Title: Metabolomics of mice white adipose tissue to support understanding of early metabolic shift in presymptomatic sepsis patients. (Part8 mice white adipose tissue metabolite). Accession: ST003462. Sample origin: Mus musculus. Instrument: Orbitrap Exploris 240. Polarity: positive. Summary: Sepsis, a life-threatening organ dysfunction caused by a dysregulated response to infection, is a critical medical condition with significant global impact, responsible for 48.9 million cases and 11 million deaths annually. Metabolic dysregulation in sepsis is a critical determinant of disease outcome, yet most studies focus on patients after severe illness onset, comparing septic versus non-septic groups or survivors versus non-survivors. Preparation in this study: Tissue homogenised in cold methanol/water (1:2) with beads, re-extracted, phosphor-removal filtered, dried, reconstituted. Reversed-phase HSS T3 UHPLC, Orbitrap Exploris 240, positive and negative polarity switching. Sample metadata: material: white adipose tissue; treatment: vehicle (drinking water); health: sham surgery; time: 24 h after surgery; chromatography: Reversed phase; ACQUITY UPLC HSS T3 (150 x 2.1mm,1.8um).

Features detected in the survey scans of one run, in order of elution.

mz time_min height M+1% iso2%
341.209 10.65 5.1e5 - -
320.279 10.65 2.9e5 - -
188.128 10.65 2.5e5 - -
173.117 10.65 2.1e5 - -
211.206 10.65 2.0e5 - -
352.246 10.65 1.1e5 - -
187.133 10.65 1.1e5 - -
70.065 10.65 8.7e4 - -
210.110 10.65 7.2e4 - -
495.224 10.65 6.9e4 - -
507.793 10.65 6.7e4 - -
295.226 10.65 6.5e4 - -
422.311 10.65 6.2e4 - -
337.932 10.65 6.2e4 - -
469.393 10.66 1.4e5 - -
189.112 10.66 1.1e5 - -
346.276 10.66 1.0e5 - -
103.050 10.66 7.1e4 - -
89.085 10.66 7.1e4 - -
472.780 10.66 6.9e4 - -
199.133 10.66 6.8e4 - -
749.464 10.67 1.6e5 93 -
308.279 10.67 7.0e4 - -
136.990 10.68 7.7e4 - -
776.574 10.69 1.0e5 - -
190.988 10.69 7.4e4 - -
750.467 10.69 7.0e4 - -
313.310 10.69 6.2e4 - -
727.451 10.70 1.9e5 94 -
225.185 10.70 8.6e4 - -
125.032 10.70 8.3e4 - -
619.528 10.70 6.9e4 - -
215.126 10.70 6.3e4 - -
261.221 10.71 1.9e5 - -
732.547 10.71 1.9e5 45 -
67.054 10.71 7.6e4 - -
469.296 10.71 7.5e4 - -
532.351 10.72 8.1e5 27 -
457.350 10.72 1.8e5 - -
401.338 10.72 1.8e5 - -
559.289 10.72 1.4e5 - -
759.573 10.72 1.1e5 - -
257.247 10.72 8.5e4 - -
207.159 10.72 7.2e4 - -
253.142 10.72 6.9e4 - -
557.348 10.72 6.9e4 - -
177.956 10.72 6.2e4 - -
705.437 10.73 3.2e5 63 -
688.521 10.73 2.7e5 40 -
483.377 10.73 1.1e5 - -
600.698 10.74 8.3e4 - -
253.180 10.74 7.9e4 - -
684.203 10.74 6.3e4 - -
685.436 10.76 2.8e5 - -
645.499 10.76 1.5e5 - -
684.427 10.76 1.4e5 - -
593.442 10.76 7.0e4 - -
491.309 10.76 6.3e4 - -
683.424 10.77 3.4e5 81 -
230.890 10.77 7.2e4 - -
477.301 10.78 1.1e5 - -
521.828 10.78 8.1e4 - -
479.371 10.78 7.9e4 - -
88.022 10.78 7.8e4 - -
661.411 10.79 5.3e5 76 -
600.468 10.79 4.2e5 - -
804.489 10.79 6.3e4 - -
75.811 10.80 8.0e4 - -
551.396 10.80 7.9e4 - -
513.322 10.80 7.4e4 - -
632.277 10.80 6.3e4 - -
237.185 10.80 6.1e4 - -
143.070 10.81 7.4e4 - -
639.398 10.82 6.7e5 74 -
557.445 10.82 1.5e5 - -
529.383 10.82 1.0e5 - -
467.301 10.82 8.5e4 - -
517.778 10.82 6.8e4 - -
507.369 10.83 1.3e5 - -
617.385 10.84 7.0e5 76 -
576.378 10.84 3.8e5 29 -
528.768 10.84 7.8e4 - -
185.154 10.84 6.4e4 - -
468.390 10.86 4.8e5 - -
336.326 10.86 3.1e5 27 -
485.356 10.86 1.7e5 - -
716.517 10.86 1.2e5 - -
358.308 10.86 1.1e5 - -
131.070 10.86 7.5e4 - -
587.868 10.86 7.1e4 - -
596.876 10.86 6.7e4 - -
127.075 10.86 6.6e4 - -
181.987 10.86 6.5e4 - -
287.149 10.88 8.0e4 - -
319.284 10.88 7.9e4 - -
230.183 10.89 8.4e4 - -
197.154 10.89 8.3e4 - -
368.425 10.90 3.3e5 - -
424.363 10.90 3.2e5 - -
463.342 10.90 2.5e5 - -
